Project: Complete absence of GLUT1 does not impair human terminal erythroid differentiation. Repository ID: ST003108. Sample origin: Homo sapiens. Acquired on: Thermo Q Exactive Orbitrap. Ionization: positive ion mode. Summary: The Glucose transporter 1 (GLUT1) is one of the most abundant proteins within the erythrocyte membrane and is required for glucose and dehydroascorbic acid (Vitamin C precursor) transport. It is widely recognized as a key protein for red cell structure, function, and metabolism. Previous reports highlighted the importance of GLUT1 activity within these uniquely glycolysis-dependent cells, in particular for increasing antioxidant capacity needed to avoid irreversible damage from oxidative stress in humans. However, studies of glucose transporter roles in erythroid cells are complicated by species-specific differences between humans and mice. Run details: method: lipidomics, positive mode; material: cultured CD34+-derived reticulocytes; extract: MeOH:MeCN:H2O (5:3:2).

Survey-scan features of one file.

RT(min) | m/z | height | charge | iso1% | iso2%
3.51 | 471.2140 | 4.2e4 | - | - | -
3.51 | 457.1370 | 2.8e4 | - | - | -
3.51 | 701.5588 | 2.7e4 | - | - | -
3.51 | 435.1420 | 2.5e4 | - | - | -
3.51 | 239.2007 | 2.0e4 | - | - | -
3.53 | 415.1518 | 1.2e5 | - | - | -
3.53 | 489.2248 | 1.2e5 | - | - | -
3.53 | 660.6141 | 7.1e4 | 1 | 55 | -
3.53 | 382.1707 | 5.7e4 | - | - | -
3.53 | 727.6810 | 4.9e4 | - | - | -
3.55 | 363.1566 | 4.6e4 | - | - | -
3.55 | 453.2245 | 3.7e4 | - | - | -
3.55 | 186.9950 | 2.8e4 | - | - | -
3.55 | 546.4000 | 2.1e4 | - | - | -
3.58 | 440.3589 | 2.0e4 | - | - | -
3.60 | 674.6295 | 4.7e4 | 1 | 61 | -
3.62 | 490.2282 | 4.7e4 | - | - | -
3.62 | 728.6843 | 3.1e4 | - | - | -
3.62 | 424.2181 | 2.7e4 | - | - | -
3.62 | 804.7101 | 2.5e4 | - | - | -
3.62 | 213.1850 | 2.2e4 | - | - | -
3.62 | 391.2577 | 2.1e4 | - | - | -
3.64 | 483.2719 | 1.0e5 | - | - | -
3.64 | 468.3898 | 3.0e4 | - | - | -
3.64 | 570.4565 | 2.0e4 | - | - | -
3.66 | 769.6732 | 7.1e4 | 1 | 64 | -
3.66 | 195.1857 | 2.7e4 | - | - | -
3.66 | 502.3734 | 2.4e4 | - | - | -
3.66 | 807.5719 | 2.3e4 | - | - | -
3.66 | 327.2720 | 2.1e4 | - | - | -
3.69 | 398.1445 | 2.5e4 | - | - | -
3.69 | 425.3623 | 2.2e4 | - | - | -
3.69 | 173.1173 | 2.0e4 | - | - | -
3.71 | 479.3925 | 9.7e4 | - | - | -
3.71 | 186.9950 | 3.2e4 | - | - | -
3.71 | 1196.8253 | 2.4e4 | - | - | -
3.71 | 237.0407 | 2.4e4 | - | - | -
3.73 | 559.4933 | 4.6e4 | - | - | -
3.73 | 441.1888 | 3.1e4 | - | - | -
3.75 | 433.3311 | 4.3e4 | - | - | -
